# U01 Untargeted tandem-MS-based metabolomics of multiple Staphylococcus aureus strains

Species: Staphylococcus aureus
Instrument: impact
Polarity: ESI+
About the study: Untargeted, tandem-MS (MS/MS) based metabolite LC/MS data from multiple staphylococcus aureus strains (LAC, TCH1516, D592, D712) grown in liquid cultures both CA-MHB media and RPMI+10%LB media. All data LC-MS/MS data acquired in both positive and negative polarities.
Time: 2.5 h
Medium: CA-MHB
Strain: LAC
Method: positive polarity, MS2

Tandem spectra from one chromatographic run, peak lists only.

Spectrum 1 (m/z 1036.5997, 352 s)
abundant: 344.181	583.323	926.500
less abundant: 199.108	227.103	229.118	229.153	342.182	345.184	455.265	472.239	584.324	638.346	927.501

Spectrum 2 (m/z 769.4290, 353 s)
abundant: 211.145	217.134	227.101	228.133	229.152	245.114	342.180	344.179	455.266	472.293	583.322	584.327
less abundant: 169.131	229.119

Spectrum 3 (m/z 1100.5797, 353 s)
abundant: 1083.552	1084.555
less abundant: 337.223	344.179	365.217	583.322	609.338	719.339	926.496	1055.566	1085.561
low abundance: 594.321	1056.551	1086.564

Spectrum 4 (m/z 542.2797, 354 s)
abundant: 136.074	155.079	183.148	213.087	217.134	245.126	252.133	284.159	312.156	337.224	365.220	447.228	466.229	475.220

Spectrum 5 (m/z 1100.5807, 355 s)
abundant: 1083.553	1084.557
less abundant: 227.101	337.224	344.180	365.214	583.327	609.345	839.426	926.491	1085.555
low abundance: 245.115	676.365	1055.554

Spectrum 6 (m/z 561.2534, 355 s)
abundant: 229.156	525.268	561.253
less abundant: 127.090	183.149	211.142	217.134	230.159	308.134	394.695	407.188	441.219	476.226	525.759

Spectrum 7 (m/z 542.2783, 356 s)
abundant: 136.074	155.083	183.148	185.091	213.086	229.154	245.129	312.153	337.224	475.216
less abundant: 187.104	217.133	261.121	399.201

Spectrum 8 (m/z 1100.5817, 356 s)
abundant: 1083.555	1084.555
less abundant: 337.222	344.180	365.219	583.325	609.338	839.429	1085.559
low abundance: 229.154	245.116	720.345	926.497	1086.569

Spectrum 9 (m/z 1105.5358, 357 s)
abundant: 1105.533
less abundant: 344.181	1084.556	1085.551
low abundance: 227.103	229.151	230.110	245.117	345.187	583.323	584.332	638.350	926.500	1086.557

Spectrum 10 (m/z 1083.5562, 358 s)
abundant: 344.180	1083.551
less abundant: 227.104	337.225	365.219	577.297	583.322	609.341	638.356	719.337	839.436	926.491	1032.612	1055.562

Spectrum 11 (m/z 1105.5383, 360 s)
abundant: 1105.541
less abundant: 110.072	245.111	344.181	383.230	427.260	455.264	508.286	583.319	584.324	595.221	663.317	756.322	1084.539

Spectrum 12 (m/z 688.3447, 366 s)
abundant: 183.148	211.143	326.208	335.150	363.143
less abundant: 116.071	184.152	212.146	229.153	250.059	268.072	336.153	364.147	460.193

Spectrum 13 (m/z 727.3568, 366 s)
abundant: 183.148	211.143	374.161	375.163	402.156
less abundant: 184.153	229.153	307.082	326.204	403.156	437.190	438.197	499.210
low abundance: 327.210

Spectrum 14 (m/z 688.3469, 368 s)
abundant: 183.150	211.144	335.148	336.156	363.141
less abundant: 159.114	229.156	244.129	268.080	326.208	364.153	365.151	437.189	460.193

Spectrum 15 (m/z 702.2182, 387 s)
abundant: 223.064	299.062	355.068	356.072	359.026
less abundant: 225.043	266.995	281.049	285.007	300.058	341.018	357.064	371.100	429.088

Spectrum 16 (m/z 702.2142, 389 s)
abundant: 223.064	299.061	355.071	356.071	359.030
less abundant: 225.044	281.051	285.012	300.064	341.016	357.068	360.029	371.101	429.089

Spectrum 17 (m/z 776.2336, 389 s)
abundant: 223.063	299.063	355.069	356.071
less abundant: 225.042	267.000	281.051	285.008	300.061	341.018	357.067	359.026	371.100	429.088

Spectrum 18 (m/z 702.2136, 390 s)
abundant: 223.063	299.062	355.069	356.070	359.029
less abundant: 225.044	281.051	285.009	300.063	341.017	357.067	360.027	371.100	429.087

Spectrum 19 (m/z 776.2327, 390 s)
abundant: 223.062	299.061	355.070	359.029	371.102	429.086
less abundant: 281.050	285.007	297.080	300.063	341.022	356.071	357.067	372.103

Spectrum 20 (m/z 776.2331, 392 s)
abundant: 223.063	299.060	355.069	356.072	359.028	371.099
less abundant: 225.044	281.050	285.007	297.079	341.016	357.068	429.090	430.085

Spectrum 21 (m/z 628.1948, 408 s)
abundant: 223.062	225.042	266.997	281.050	285.008	299.061	355.069	356.071
less abundant: 224.063	300.062	341.016	357.067	359.027	371.099

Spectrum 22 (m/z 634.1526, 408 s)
abundant: 223.063	225.058	287.007	299.063	301.065	356.071	357.070	358.065	359.066	634.149
less abundant: 268.992	288.007	373.102	374.096

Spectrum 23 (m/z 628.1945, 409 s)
abundant: 223.063	225.042	267.000	281.051	285.009	299.058	355.072	356.070
less abundant: 207.033	341.019	357.068	359.029	371.098	429.088

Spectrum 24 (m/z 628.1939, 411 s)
abundant: 223.064	225.042	281.051	285.009	299.061	355.069	356.068
less abundant: 224.063	266.998	286.010	357.075	359.026	371.096	429.090

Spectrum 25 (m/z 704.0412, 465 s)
abundant: 644.006
less abundant: 84.077	480.890	622.046	645.005
low abundance: 172.036	257.885	400.806	452.765	508.908	525.837	539.828	643.945

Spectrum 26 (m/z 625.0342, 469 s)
abundant: 622.029	623.031
less abundant: 540.006
low abundance: 393.971	475.993	477.991	541.011	558.018

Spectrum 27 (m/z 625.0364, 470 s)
abundant: 622.028	623.032
less abundant: 540.005
low abundance: 393.969	455.986	475.994	477.988	541.008	558.015

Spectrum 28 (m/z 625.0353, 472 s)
abundant: 622.029	623.033
less abundant: 477.992	540.007
low abundance: 393.972	455.988	475.995	541.008	558.018

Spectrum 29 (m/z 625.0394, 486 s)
abundant: 622.029	623.033
less abundant: 540.007
low abundance: 393.971	413.977	455.987	475.991	477.992	558.017

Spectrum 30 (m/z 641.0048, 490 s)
abundant: 260.840	310.909	340.909	376.978	432.805	442.781	602.022
